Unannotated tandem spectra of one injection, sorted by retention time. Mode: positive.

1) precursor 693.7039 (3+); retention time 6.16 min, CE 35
- 136.0751(45)
- 165.0542(20)
- 178.2902(20)
- 182.0807(56)
- 193.0965(17)
- 239.1022(39)
- 440.1769(21)
- 444.9165(28)
- 445.2512(24)
- 445.5853(13)
- 604.3483(15)
- 604.8491(32)
- 614.6711(20)
- 615.0068(18)
- 618.3452(49)
- 618.8464(100)
- 619.3487(44)
- 633.6791(22)
- 634.0150(21)
- 634.3480(14)
- 688.0355(21)
- 688.3693(15)
- 806.9699(46)
- 807.4719(31)
- 820.4650(20)
- 820.9676(76)
- 821.4695(44)
- 821.9700(29)
- 855.4823(13)
- 864.4828(19)
- 892.9929(24)
- 921.5040(34)
- 922.0026(21)
- 950.0141(45)
- 950.5166(22)
- 951.0200(14)

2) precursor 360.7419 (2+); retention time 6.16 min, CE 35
- 69.0698(4)
- 70.0650(16)
- 84.0806(34)
- 86.0963(52)
- 87.0439(13)
- 87.0997(3)
- 110.0711(84)
- 111.0746(6)
- 129.1020(17)
- 130.0860(25)
- 131.0701(3)
- 138.0661(3)
- 147.1127(26)
- 178.1337(18)
- 183.1490(16)
- 206.1285(3)
- 211.1438(14)
- 223.1553(43)
- 224.1584(4)
- 251.1500(46)
- 252.1535(8)
- 260.1967(7)
- 324.2283(4)
- 360.7417(100)
- 461.2865(7)
- 462.2897(3)
- 470.3337(8)
- 471.3364(4)

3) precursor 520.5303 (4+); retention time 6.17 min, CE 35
- 136.0751(43)
- 165.0539(24)
- 178.2929(10)
- 182.0806(48)
- 193.0965(9)
- 239.1022(26)
- 412.5655(10)
- 412.8997(12)
- 413.2333(8)
- 444.9168(16)
- 445.2509(44)
- 445.5848(28)
- 445.9198(10)
- 477.6020(20)
- 477.9358(15)
- 509.9525(13)
- 516.2780(10)
- 547.6473(12)
- 576.6569(9)
- 589.6622(11)
- 604.3474(22)
- 604.8488(22)
- 605.3506(18)
- 614.6718(11)
- 615.0071(17)
- 618.3450(45)
- 618.8465(100)
- 619.3479(42)
- 619.8497(11)
- 633.6799(18)
- 634.0131(13)
- 666.8726(8)
- 667.3735(13)
- 806.9702(10)
- 820.9680(20)
- 821.4697(13)

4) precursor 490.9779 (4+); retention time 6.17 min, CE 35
- 120.0800(100)
- 121.0833(9)
- 177.1015(5)
- 178.2839(4)
- 183.1485(5)
- 202.0811(4)
- 213.0498(5)
- 230.0768(8)
- 244.0922(4)
- 310.0661(5)
- 385.8706(9)
- 386.2057(9)
- 434.8939(5)
- 461.2547(5)
- 473.1612(6)
- 490.9780(7)
- 504.7696(48)
- 505.2714(26)
- 505.7726(12)
- 569.7969(5)
- 578.3040(67)
- 578.8051(45)
- 579.3063(18)
- 616.6230(5)
- 619.6149(5)
- 619.9490(6)
- 642.2003(5)
- 651.8388(8)
- 652.3384(8)
- 659.2259(8)
- 680.3490(19)
- 680.8506(13)
- 681.3521(9)
- 694.3643(4)
- 744.8728(4)
- 745.3743(6)

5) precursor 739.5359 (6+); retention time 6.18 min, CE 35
- 136.0755(65)
- 165.0544(31)
- 182.0812(100)
- 239.1027(60)
- 440.1779(26)
- 736.8696(34)
- 757.7821(19)
- 799.6103(20)
- 799.8098(36)
- 817.0154(19)
- 817.2147(32)
- 825.0180(24)
- 825.2187(21)
- 825.4210(19)
- 839.6221(21)
- 839.8233(32)
- 840.0244(50)
- 840.2241(37)
- 840.4253(26)
- 840.6268(20)
- 851.2269(43)
- 851.4283(54)
- 851.6294(39)
- 851.8293(40)
- 893.9424(24)
- 894.1938(31)
- 894.4429(21)
- 897.9478(44)
- 898.1982(79)
- 898.4482(98)
- 898.6996(59)
- 898.9496(39)
- 999.2583(33)
- 999.5087(59)
- 999.7596(45)
- 1000.0096(25)

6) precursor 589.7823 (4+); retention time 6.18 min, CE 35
- 120.0807(71)
- 240.1344(44)
- 337.1508(19)
- 382.1722(17)
- 497.1994(19)
- 523.2524(17)
- 568.8180(18)
- 581.0234(19)
- 581.2731(39)
- 581.5229(36)
- 581.7720(20)
- 585.2796(19)
- 585.5273(76)
- 585.7777(100)
- 586.0272(79)
- 586.2781(25)
- 589.7818(38)
- 620.6429(37)
- 620.9772(42)
- 621.3113(28)
- 642.3520(34)
- 642.8520(23)
- 658.9854(57)
- 659.3198(64)
- 659.6537(40)
- 691.3248(25)
- 691.6590(27)
- 691.9927(21)
- 696.9995(40)
- 697.3338(51)
- 697.6677(41)
- 744.3966(57)
- 744.8968(51)
- 745.3973(25)
- 808.9171(29)
- 809.4176(29)

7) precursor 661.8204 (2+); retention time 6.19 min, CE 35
- 120.0802(22)
- 131.0811(9)
- 133.0602(41)
- 149.5961(15)
- 149.6055(29)
- 149.6157(35)
- 149.6258(25)
- 149.6347(11)
- 178.2886(12)
- 188.0663(10)
- 213.0498(16)
- 215.1382(32)
- 230.0765(27)
- 243.1331(15)
- 247.1030(42)
- 318.1402(15)
- 492.2015(9)
- 595.7925(26)
- 596.2900(28)
- 652.8135(27)
- 653.3088(56)
- 653.8062(34)
- 661.8182(100)
- 666.3572(23)
- 684.3644(39)
- 813.4235(10)
- 831.4330(22)
- 900.4556(11)
- 918.4663(13)
- 919.4683(9)
- 977.4992(10)
- 987.4851(13)
- 1005.4974(20)
- 1048.5447(10)
- 1076.5322(21)
- 1077.5328(12)

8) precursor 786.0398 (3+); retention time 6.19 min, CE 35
- 120.0806(6)
- 230.0772(2)
- 240.1342(4)
- 337.1505(3)
- 382.1718(2)
- 497.1993(3)
- 642.3521(2)
- 680.3492(2)
- 735.8695(2)
- 744.3967(7)
- 744.8957(6)
- 745.3916(2)
- 780.3692(7)
- 780.7004(7)
- 781.0360(3)
- 786.0413(100)
- 800.3989(2)
- 800.8921(2)
- 808.9165(6)
- 809.4163(5)
- 809.9113(2)
- 857.9077(2)
- 864.4330(2)
- 864.9338(3)
- 873.4384(3)
- 873.9397(4)
- 922.4497(2)
- 930.4594(5)
- 930.9609(6)
- 931.4622(2)
- 979.4642(2)
- 979.9631(2)
- 987.9727(4)
- 988.4741(5)
- 988.9753(2)
- 1050.9806(2)

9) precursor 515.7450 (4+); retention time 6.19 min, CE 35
- 120.0802(100)
- 121.0836(9)
- 177.1018(10)
- 183.1487(6)
- 214.1179(10)
- 230.0768(10)
- 385.8715(10)
- 386.2060(8)
- 443.1875(6)
- 453.9017(7)
- 454.2355(7)
- 504.7698(47)
- 505.2714(27)
- 505.7720(9)
- 511.4900(10)
- 511.7408(6)
- 515.7440(17)
- 572.2299(17)
- 578.3040(86)
- 578.8054(67)
- 579.3065(25)
- 616.6207(7)
- 651.8378(21)
- 652.3397(18)
- 652.8401(8)
- 654.3016(9)
- 654.6351(8)
- 654.9697(9)
- 680.3488(64)
- 680.8501(70)
- 681.3514(33)
- 694.3620(9)
- 741.2698(7)
- 744.8696(12)
- 745.3718(11)
- 758.2942(10)

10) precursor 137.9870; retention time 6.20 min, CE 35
- 41.0385(5)
- 42.0337(3)
- 55.9342(43)
- 67.0542(3)
- 78.9494(100)
- 79.0541(4)
- 81.0696(8)
- 95.0854(3)
- 96.9601(29)
- 114.9705(72)
- 137.9864(18)

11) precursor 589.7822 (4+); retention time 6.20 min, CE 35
- 120.0803(96)
- 178.2849(39)
- 240.1337(47)
- 337.1499(23)
- 382.1710(25)
- 496.9342(22)
- 497.1980(31)
- 548.0186(26)
- 581.2704(46)
- 581.5221(48)
- 581.7715(26)
- 585.2784(33)
- 585.5254(86)
- 585.7766(100)
- 586.0270(61)
- 586.2777(48)
- 589.7814(38)
- 620.6420(55)
- 620.9764(59)
- 621.3099(33)
- 642.3506(43)
- 642.8513(29)
- 658.9840(65)
- 659.3189(69)
- 659.6523(54)
- 691.3240(32)
- 691.6596(36)
- 691.9926(32)
- 696.9976(59)
- 697.3320(42)
- 697.6673(46)
- 744.3954(68)
- 744.8960(60)
- 745.3975(35)
- 808.9169(37)
- 809.4164(30)

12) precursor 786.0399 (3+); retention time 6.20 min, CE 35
- 120.0802(85)
- 178.2885(27)
- 183.1487(20)
- 240.1338(39)
- 337.1498(38)
- 382.1707(21)
- 497.1984(31)
- 642.8528(26)
- 671.8443(20)
- 736.3813(21)
- 744.3964(36)
- 744.8967(75)
- 745.3924(43)
- 780.3718(43)
- 780.7014(100)
- 781.0339(80)
- 781.3679(47)
- 787.7092(33)
- 800.4103(32)
- 800.8983(28)
- 808.9161(28)
- 809.4186(68)
- 809.9175(38)
- 864.9340(26)
- 873.9386(45)
- 874.4403(25)
- 922.4489(25)
- 930.9606(72)
- 931.4630(52)
- 931.9623(23)
- 979.9646(33)
- 988.4742(66)
- 988.9741(42)
- 989.4794(31)
- 1036.9832(25)
- 1050.9802(27)

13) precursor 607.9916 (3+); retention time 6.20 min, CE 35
- 136.0753(18)
- 155.0811(17)
- 173.0916(29)
- 183.1489(13)
- 311.6869(21)
- 360.2130(34)
- 408.7389(20)
- 451.2477(28)
- 451.7487(14)
- 452.2356(28)
- 499.7740(23)
- 500.7635(53)
- 501.2651(24)
- 509.2456(26)
- 541.2979(96)
- 541.6320(78)
- 594.3708(14)
- 596.2781(81)
- 597.2798(16)
- 601.9874(13)
- 602.3212(17)
- 607.9910(24)
- 622.3662(41)
- 636.3456(14)
- 709.3619(25)
- 776.4410(20)
- 794.4516(15)
- 804.4353(87)
- 805.4370(27)
- 806.4146(100)
- 807.4182(29)
- 811.4430(83)
- 811.9445(78)
- 822.4454(29)
- 903.4669(43)
- 904.4691(18)

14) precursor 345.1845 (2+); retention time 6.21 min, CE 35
- 84.0443(3)
- 84.0807(17)
- 86.0963(40)
- 88.0392(13)
- 113.1072(3)
- 129.0657(3)
- 129.1021(17)
- 130.0650(10)
- 130.0861(9)
- 132.0806(5)
- 138.0912(4)
- 141.1021(12)
- 147.1127(9)
- 156.1018(9)
- 159.0915(49)
- 160.0948(5)
- 170.0599(12)
- 183.1127(8)
- 184.0967(4)
- 187.0865(7)
- 201.1232(100)
- 202.1265(10)
- 204.1129(7)
- 229.1182(9)
- 239.1503(3)
- 240.1342(3)
- 257.1607(7)
- 258.1446(13)
- 275.1712(5)
- 287.6712(3)
- 298.1187(7)
- 310.1553(3)
- 315.1451(10)
- 327.6658(3)
- 461.2500(25)
- 462.2531(8)

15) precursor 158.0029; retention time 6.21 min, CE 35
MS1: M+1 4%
- 56.9646(3)
- 60.9862(24)
- 63.0020(3)
- 75.9351(6)
- 78.9967(100)
- 80.9447(3)
- 95.0852(3)
- 97.0073(90)
- 106.9916(55)
- 125.0022(23)

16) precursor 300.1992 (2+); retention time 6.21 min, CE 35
- 81.0696(18)
- 84.0806(9)
- 89.0595(9)
- 99.0438(6)
- 102.0911(68)
- 111.0188(8)
- 115.0388(6)
- 123.1166(27)
- 124.1198(3)
- 128.1068(4)
- 133.0858(6)
- 145.0493(14)
- 149.5826(3)
- 149.5913(5)
- 149.6006(11)
- 149.6107(16)
- 149.6211(14)
- 149.6308(8)
- 149.6397(4)
- 149.6482(4)
- 159.0648(4)
- 165.0226(4)
- 178.2865(5)
- 193.0177(5)
- 193.1383(100)
- 193.6400(12)
- 198.0216(4)
- 202.1072(38)
- 206.1460(4)
- 216.1229(14)
- 253.0386(11)
- 283.1749(9)
- 300.1991(44)
- 302.1967(6)
- 324.2174(7)
- 345.2381(6)

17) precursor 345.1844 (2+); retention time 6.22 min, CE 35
- 84.0443(3)
- 84.0807(18)
- 86.0963(42)
- 88.0392(15)
- 113.1072(4)
- 129.1022(17)
- 130.0650(11)
- 130.0861(8)
- 132.0806(5)
- 138.0912(4)
- 141.1021(14)
- 147.1127(9)
- 156.1018(9)
- 159.0916(53)
- 160.0949(5)
- 170.0599(13)
- 183.1128(8)
- 184.0968(4)
- 187.0865(8)
- 201.1232(100)
- 202.1267(9)
- 204.1130(8)
- 229.1182(7)
- 257.1607(7)
- 258.1447(13)
- 275.1712(6)
- 298.1187(8)
- 310.1547(4)
- 315.1452(9)
- 327.6659(4)
- 461.2500(24)
- 462.2534(5)

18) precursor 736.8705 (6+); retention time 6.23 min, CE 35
- 136.0758(68)
- 165.0548(32)
- 182.0815(100)
- 239.1031(58)
- 440.1785(26)
- 734.2047(19)
- 734.3724(21)
- 735.1736(20)
- 796.6125(18)
- 796.8124(18)
- 814.0182(24)
- 814.2175(20)
- 821.8206(27)
- 822.0210(23)
- 836.4257(19)
- 836.6263(29)
- 836.8265(37)
- 837.0273(47)
- 837.2273(20)
- 848.0300(32)
- 848.2304(36)
- 848.4311(48)
- 848.6317(21)
- 889.9460(27)
- 890.1960(29)
- 890.4467(21)
- 893.9505(51)
- 894.2010(88)
- 894.4518(99)
- 894.7018(79)
- 894.9526(42)
- 895.2038(20)
- 995.2618(35)
- 995.5111(43)
- 995.7610(40)
- 996.0116(22)

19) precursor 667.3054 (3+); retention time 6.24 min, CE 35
- 120.0801(30)
- 240.1335(20)
- 337.1497(12)
- 382.1712(11)
- 390.7141(11)
- 464.2473(12)
- 497.1982(16)
- 566.2934(42)
- 566.7946(28)
- 567.2963(10)
- 578.2637(11)
- 578.5977(15)
- 630.8150(29)
- 631.3156(29)
- 631.8169(13)
- 655.9581(18)
- 656.2911(15)
- 661.3010(13)
- 661.6313(56)
- 661.9651(71)
- 662.2979(51)
- 667.3046(100)
- 686.3300(12)
- 686.8302(10)
- 695.3350(27)
- 695.8362(23)
- 696.3382(10)
- 752.3566(37)
- 752.8578(38)
- 753.3594(18)
- 763.3945(9)
- 801.3622(11)
- 809.8701(32)
- 810.3718(34)
- 810.8729(18)
- 866.8932(9)

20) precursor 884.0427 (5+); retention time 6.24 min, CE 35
- 136.0755(23)
- 182.0811(38)
- 239.1027(27)
- 440.1776(18)
- 848.2291(24)
- 848.4298(19)
- 880.8416(28)
- 881.0423(17)
- 893.9482(16)
- 894.1987(31)
- 894.4495(34)
- 894.7002(19)
- 988.2609(15)
- 988.5118(22)
- 995.0091(28)
- 995.2603(58)
- 995.5099(87)
- 995.7606(45)
- 996.0108(23)
- 1017.0178(30)
- 1017.2687(36)
- 1017.5192(26)
- 1017.7694(17)
- 1031.2728(20)
- 1031.5240(30)
- 1031.7733(19)
- 1045.2767(19)
- 1045.5288(42)
- 1045.7781(58)
- 1046.0293(46)
- 1046.2803(22)
- 1059.5322(23)
- 1059.7831(48)
- 1060.0339(100)
- 1060.2847(57)
- 1060.5359(31)

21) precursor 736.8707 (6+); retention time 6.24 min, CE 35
- 136.0755(55)
- 165.0545(26)
- 182.0812(79)
- 239.1027(49)
- 440.1776(21)
- 734.2034(20)
- 734.9725(15)
- 735.1736(18)
- 754.5831(16)
- 796.6107(27)
- 814.0164(24)
- 821.6190(16)
- 821.8179(31)
- 822.0197(18)
- 836.6245(24)
- 836.8245(45)
- 837.0254(28)
- 837.2244(17)
- 837.4270(18)
- 848.0286(27)
- 848.2293(49)
- 848.4296(32)
- 848.6295(17)
- 889.9434(29)
- 890.1947(24)
- 890.4454(18)
- 893.9487(24)
- 894.1988(90)
- 894.4498(100)
- 894.7002(68)
- 894.9511(39)
- 895.2020(20)
- 995.2607(22)
- 995.5089(51)
- 995.7605(33)
- 996.0103(26)

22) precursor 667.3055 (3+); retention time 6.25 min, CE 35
- 120.0803(31)
- 178.2887(48)
- 240.1339(20)
- 337.1501(10)
- 382.1715(10)
- 464.7496(14)
- 497.1979(12)
- 566.2933(19)
- 566.7954(40)
- 567.2947(15)
- 578.5989(20)
- 630.8147(21)
- 631.3156(51)
- 631.8179(18)
- 655.9611(13)
- 656.2895(15)
- 656.6257(13)
- 661.6351(33)
- 661.9646(100)
- 662.2984(45)
- 662.6331(28)
- 662.9628(13)
- 686.8287(16)
- 695.3364(10)
- 695.8376(31)
- 696.3382(12)
- 752.3575(15)
- 752.8569(39)
- 753.3607(28)
- 801.3633(12)
- 801.8632(12)
- 809.8683(15)
- 810.3715(40)
- 810.8716(24)
- 811.3720(11)
- 867.3923(20)

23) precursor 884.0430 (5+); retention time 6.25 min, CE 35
- 136.0752(34)
- 165.0541(16)
- 182.0807(45)
- 239.1022(30)
- 440.1766(23)
- 848.2282(19)
- 880.8419(23)
- 881.0430(20)
- 881.2420(14)
- 894.1973(26)
- 894.4492(40)
- 894.6995(28)
- 988.5099(13)
- 995.2587(55)
- 995.5091(82)
- 995.7600(80)
- 996.0109(30)
- 996.2607(22)
- 1017.0162(22)
- 1017.2676(24)
- 1017.5191(31)
- 1017.7683(28)
- 1018.0187(16)
- 1031.5225(23)
- 1031.7743(31)
- 1032.0217(15)
- 1045.5273(33)
- 1045.7784(54)
- 1046.0299(50)
- 1046.2786(33)
- 1046.5295(18)
- 1059.7826(45)
- 1060.0343(98)
- 1060.2843(100)
- 1060.5349(52)
- 1060.7850(33)

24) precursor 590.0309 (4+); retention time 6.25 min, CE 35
- 120.0803(61)
- 178.2880(55)
- 240.1337(45)
- 337.1502(18)
- 523.2481(18)
- 523.4991(23)
- 539.6136(27)
- 548.0150(19)
- 568.8173(23)
- 581.2703(28)
- 581.5197(25)
- 585.5254(30)
- 585.7764(56)
- 586.0245(41)
- 590.0295(21)
- 620.6420(22)
- 620.9738(54)
- 621.3071(49)
- 642.3519(34)
- 642.8517(21)
- 658.9847(29)
- 659.3164(51)
- 659.6489(51)
- 671.3447(17)
- 680.3489(19)
- 691.6561(30)
- 691.9877(22)
- 697.3280(76)
- 697.6616(100)
- 697.9965(48)
- 744.3960(30)
- 744.8952(49)
- 808.9177(40)
- 809.4178(38)
- 873.4373(18)
- 873.9403(20)

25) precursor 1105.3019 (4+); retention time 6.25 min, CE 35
- 120.0807(1)
- 122.7548(1)
- 122.7824(2)
- 122.7880(1)
- 122.8102(3)
- 122.8158(1)
- 122.8380(2)
- 122.8436(1)
- 122.8658(2)
- 122.8715(1)
- 136.0754(1)
- 178.2830(1)
- 178.2931(2)
- 182.0812(1)
- 239.1031(1)
- 276.3841(1)
- 382.1720(1)
- 844.4207(1)
- 887.9749(1)
- 888.4760(1)
- 920.7356(1)
- 961.1418(1)
- 980.7596(1)
- 981.0079(2)
- 981.2599(4)
- 981.5098(1)
- 981.7583(1)
- 1064.7961(1)
- 1094.5459(1)
- 1094.8041(1)
- 1100.5573(2)
- 1100.8031(3)
- 1101.0555(3)
- 1101.3036(2)
- 1101.5527(2)
- 1105.3091(100)

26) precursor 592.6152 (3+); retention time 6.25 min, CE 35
- 120.0804(29)
- 130.0495(11)
- 149.5999(16)
- 149.6097(26)
- 149.6201(23)
- 149.6299(14)
- 175.0709(29)
- 185.0553(19)
- 187.0708(14)
- 203.0655(12)
- 242.0766(14)
- 378.2160(14)
- 389.1286(10)
- 478.2559(28)
- 478.7580(15)
- 525.2616(11)
- 525.5966(15)
- 534.7980(26)
- 535.3000(11)
- 586.6107(25)
- 586.9453(23)
- 592.6140(32)
- 608.3324(38)
- 608.8327(17)
- 665.8464(16)
- 694.3562(100)
- 694.8572(71)
- 695.3597(9)
- 738.3987(12)
- 758.8770(20)
- 759.3799(11)
- 778.3827(8)
- 787.3876(56)
- 787.8899(50)
- 867.4361(9)
- 938.4753(11)

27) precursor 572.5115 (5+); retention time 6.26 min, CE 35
- 155.0813(13)
- 169.1332(21)
- 173.1283(38)
- 178.2879(14)
- 197.1283(13)
- 201.1230(27)
- 228.1341(16)
- 254.1496(10)
- 428.2497(11)
- 455.7530(14)
- 456.2513(12)
- 509.2668(30)
- 509.6007(29)
- 509.9346(13)
- 607.6635(26)
- 607.9978(30)
- 608.3310(23)
- 626.6705(17)
- 627.0040(20)
- 627.3381(16)
- 650.6832(11)
- 714.8692(20)
- 715.3711(18)
- 717.0487(15)
- 717.3818(9)
- 763.3961(100)
- 763.8973(95)
- 764.3976(51)
- 764.8973(10)
- 812.9297(16)
- 813.4317(22)
- 813.9310(11)
- 839.4589(9)
- 910.9890(11)
- 911.4933(14)
- 940.0012(9)

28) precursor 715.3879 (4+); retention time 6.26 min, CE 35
- 169.1330(27)
- 173.1280(58)
- 178.2861(32)
- 197.1278(22)
- 201.1227(43)
- 228.1338(18)
- 428.2497(19)
- 455.7524(22)
- 519.7819(19)
- 607.6627(47)
- 607.9974(46)
- 608.3305(26)
- 626.6697(29)
- 715.3837(42)
- 763.3957(100)
- 763.8970(84)
- 764.3983(53)
- 764.8973(18)
- 811.0978(35)
- 811.4330(35)
- 811.7652(17)
- 812.1008(17)
- 812.9308(37)
- 813.4311(24)
- 839.4583(17)
- 886.8065(19)
- 887.1415(30)
- 887.4752(25)
- 910.9902(88)
- 911.4924(90)
- 911.9922(54)
- 939.4997(54)
- 940.0023(57)
- 940.5027(36)
- 975.5193(19)
- 1038.5530(19)

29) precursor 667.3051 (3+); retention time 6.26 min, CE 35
- 120.0804(34)
- 177.1013(13)
- 178.2897(40)
- 240.1331(22)
- 294.1585(14)
- 312.2216(13)
- 365.3033(16)
- 374.7835(15)
- 407.6601(14)
- 427.3280(13)
- 431.6894(13)
- 456.9998(15)
- 464.7484(16)
- 497.1985(22)
- 566.2913(17)
- 566.7943(38)
- 567.2968(32)
- 597.6260(15)
- 631.8173(31)
- 656.2909(24)
- 656.6213(17)
- 661.9683(31)
- 662.2982(100)
- 662.6320(55)
- 662.9711(16)
- 687.3320(25)
- 695.8325(32)
- 696.3365(45)
- 744.8426(17)
- 752.8588(38)
- 753.3607(57)
- 753.8589(34)
- 810.8739(38)
- 867.8968(18)
- 1260.1908(16)
- 1478.6266(15)

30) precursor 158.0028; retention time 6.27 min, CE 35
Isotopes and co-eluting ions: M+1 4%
- 43.0177(4)
- 55.9342(3)
- 56.9646(5)
- 60.9862(26)
- 63.0019(5)
- 70.0649(4)
- 75.9351(7)
- 78.9967(100)
- 80.9447(5)
- 95.0851(5)
- 97.0073(89)
- 106.9916(47)
- 125.0021(25)

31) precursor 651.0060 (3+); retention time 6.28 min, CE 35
- 136.0755(35)
- 165.0544(15)
- 182.0811(46)
- 193.0970(12)
- 239.1026(34)
- 353.1453(11)
- 440.1772(23)
- 470.2531(12)
- 540.3011(26)
- 540.8023(15)
- 554.2982(100)
- 554.7995(63)
- 555.3007(16)
- 571.6408(11)
- 571.9745(14)
- 590.9816(11)
- 602.8249(10)
- 645.0013(10)
- 645.3358(12)
- 742.4216(31)
- 742.9230(32)
- 743.4246(15)
- 756.4186(74)
- 756.9198(69)
- 757.4214(35)
- 799.9349(33)
- 800.4351(30)
- 800.9375(13)
- 828.4448(18)
- 828.9469(20)
- 856.9556(30)
- 857.4567(31)
- 857.9582(16)
- 885.4663(34)
- 885.9673(37)
- 886.4683(20)

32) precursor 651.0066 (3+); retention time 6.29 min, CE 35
- 136.0750(36)
- 165.0538(19)
- 182.0804(48)
- 193.0962(10)
- 239.1017(35)
- 259.1027(11)
- 353.1446(13)
- 440.1767(25)
- 470.7552(11)
- 540.3004(15)
- 540.8021(26)
- 554.2977(61)
- 554.7992(100)
- 555.3004(28)
- 555.8018(13)
- 571.9742(14)
- 572.3084(12)
- 645.3368(16)
- 645.6700(16)
- 742.9236(35)
- 743.4255(30)
- 756.4182(28)
- 756.9200(96)
- 757.4216(49)
- 757.9222(16)
- 800.4364(40)
- 800.9389(22)
- 801.4371(16)
- 828.9482(31)
- 829.4492(18)
- 857.4581(41)
- 857.9584(25)
- 858.4583(15)
- 885.9688(47)
- 886.4701(33)
- 886.9709(11)

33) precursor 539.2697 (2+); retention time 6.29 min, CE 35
- 86.0962(10)
- 120.0805(100)
- 121.0838(5)
- 127.0499(4)
- 129.1019(4)
- 158.0920(5)
- 173.0554(3)
- 175.1187(10)
- 178.2915(3)
- 233.1647(8)
- 243.1449(3)
- 261.1594(5)
- 274.1182(4)
- 320.1236(25)
- 387.2018(3)
- 388.2296(4)
- 405.2122(6)
- 433.2073(9)
- 445.2510(31)
- 446.2538(5)
- 453.2450(7)
- 453.7459(3)
- 504.2440(8)
- 530.2635(4)
- 539.2688(8)
- 574.2930(34)
- 575.2953(7)
- 633.2858(4)
- 645.3298(61)
- 646.3330(13)
- 758.4135(12)
- 759.4152(3)

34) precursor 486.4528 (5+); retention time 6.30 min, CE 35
- 110.0708(33)
- 127.0861(19)
- 155.0810(18)
- 175.1185(12)
- 213.0863(21)
- 227.1134(10)
- 310.1393(11)
- 314.2000(20)
- 405.4487(11)
- 419.2394(25)
- 437.2190(19)
- 437.5526(14)
- 443.9672(85)
- 444.2179(100)
- 444.4686(54)
- 444.7194(16)
- 464.2130(15)
- 540.2625(32)
- 540.5970(24)
- 540.9313(16)
- 542.3033(58)
- 543.3061(15)
- 591.6207(58)
- 591.9548(60)
- 592.2894(36)
- 592.6233(15)
- 605.7902(19)
- 606.2917(12)
- 627.3922(33)
- 628.3958(12)
- 655.3872(69)
- 656.3901(24)
- 761.3636(15)
- 761.8654(14)
- 790.3973(15)
- 861.4341(16)

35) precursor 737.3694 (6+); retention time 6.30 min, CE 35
- 136.0752(63)
- 165.0541(25)
- 182.0807(86)
- 193.0967(15)
- 239.1022(52)
- 440.1769(25)
- 707.1895(18)
- 734.2018(21)
- 735.1669(27)
- 737.3701(25)
- 796.6071(21)
- 814.2141(21)
- 821.8145(17)
- 822.0159(16)
- 822.2166(21)
- 836.8223(36)
- 837.0228(25)
- 837.2223(30)
- 837.4241(16)
- 848.0280(21)
- 848.2280(39)
- 848.4244(38)
- 848.6288(20)
- 848.8284(15)
- 889.9413(20)
- 890.1912(21)
- 893.9490(34)
- 894.1960(58)
- 894.4462(100)
- 894.6965(89)
- 894.9450(47)
- 895.1962(25)
- 995.5068(27)
- 995.7552(35)
- 996.0047(30)
- 996.2565(19)

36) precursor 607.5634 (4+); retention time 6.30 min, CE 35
- 110.0708(18)
- 149.6167(12)
- 155.0810(16)
- 213.0863(22)
- 419.2394(17)
- 540.2628(42)
- 540.5971(38)
- 540.9312(25)
- 542.3036(39)
- 591.6206(91)
- 591.9550(100)
- 592.2891(62)
- 592.6236(12)
- 605.7904(18)
- 607.5624(19)
- 627.3924(40)
- 628.3953(12)
- 655.3269(10)
- 655.3872(94)
- 656.3902(32)
- 761.3637(35)
- 761.8658(32)
- 762.3669(20)
- 790.3981(14)
- 809.4609(41)
- 809.8903(23)
- 810.3893(21)
- 810.4653(15)
- 810.8937(13)
- 838.4001(16)
- 838.9012(12)
- 861.4341(13)
- 886.9274(17)
- 887.4276(19)
- 998.4922(15)
- 1210.5718(17)

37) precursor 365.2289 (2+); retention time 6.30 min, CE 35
- 69.0696(4)
- 72.0805(6)
- 84.0441(17)
- 84.0805(25)
- 86.0961(100)
- 87.0994(6)
- 101.0706(5)
- 102.0546(4)
- 129.1018(34)
- 132.1015(32)
- 183.1125(11)
- 201.1229(8)
- 205.0967(7)
- 222.1232(5)
- 339.2018(7)
- 356.2290(3)
- 449.2499(4)
- 467.2605(7)
- 468.2628(3)
- 580.3449(6)

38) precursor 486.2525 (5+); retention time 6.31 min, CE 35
- 110.0708(31)
- 127.0861(17)
- 155.0810(18)
- 175.1185(10)
- 213.0865(19)
- 310.1393(10)
- 314.2000(18)
- 404.1959(9)
- 405.4489(11)
- 419.2395(24)
- 437.2186(14)
- 437.5533(12)
- 443.9673(71)
- 444.2181(100)
- 444.4688(47)
- 444.7191(16)
- 464.2134(14)
- 540.2626(28)
- 540.5969(22)
- 540.9307(9)
- 542.3036(52)
- 543.3066(13)
- 591.6207(52)
- 591.9552(64)
- 592.2891(29)
- 592.6233(12)
- 605.7908(13)
- 606.2920(14)
- 627.3925(32)
- 628.3953(14)
- 655.3876(61)
- 656.3904(23)
- 761.3642(11)
- 761.8654(13)
- 790.3970(14)
- 861.4342(14)

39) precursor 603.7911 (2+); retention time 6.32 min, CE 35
- 86.0963(6)
- 88.0392(7)
- 102.0548(4)
- 120.0806(65)
- 158.0923(6)
- 169.0606(10)
- 175.1189(16)
- 233.1649(6)
- 235.1077(8)
- 243.1453(5)
- 284.0876(23)
- 302.0983(14)
- 370.1605(5)
- 388.2299(6)
- 403.1609(16)
- 421.1716(8)
- 428.2249(5)
- 431.1559(16)
- 445.2514(44)
- 446.2538(7)
- 449.1662(6)
- 516.2447(6)
- 534.2551(6)
- 544.2394(14)
- 562.2501(11)
- 574.2934(43)
- 575.2963(9)
- 594.7851(6)
- 603.7906(65)
- 615.2761(7)
- 633.2869(5)
- 645.3303(100)
- 646.3331(24)
- 758.4137(28)
- 759.4167(8)
- 905.4804(5)

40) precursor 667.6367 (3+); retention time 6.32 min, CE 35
- 120.0802(20)
- 175.1186(7)
- 240.1340(11)
- 337.1493(11)
- 382.1714(7)
- 390.7147(9)
- 464.2484(11)
- 466.2507(8)
- 497.1970(10)
- 566.2934(34)
- 566.7935(15)
- 578.5950(12)
- 578.9250(18)
- 630.8148(18)
- 631.3141(23)
- 655.9567(9)
- 656.2910(10)
- 661.6315(22)
- 661.9632(53)
- 662.2938(27)
- 667.6356(100)
- 686.3256(8)
- 686.8275(7)
- 695.3338(22)
- 695.8370(20)
- 743.8475(9)
- 752.3562(26)
- 752.8547(32)
- 753.3525(20)
- 763.3934(9)
- 801.3634(8)
- 809.8709(12)
- 810.3662(21)
- 810.8669(23)
- 867.3849(11)
- 867.8869(8)

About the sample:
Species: Homo sapiens
Mass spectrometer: Thermo Orbitrap Fusion Lumos Tribrid
Sample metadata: clinical group: leukemia, short-term responder to CD19 CAR T therapy; treatment: CD19 CAR T cell therapy; material: bone marrow serum; method: reversed-phase positive; time: day 28 after CAR T infusion; outcome: Short term responders
Title: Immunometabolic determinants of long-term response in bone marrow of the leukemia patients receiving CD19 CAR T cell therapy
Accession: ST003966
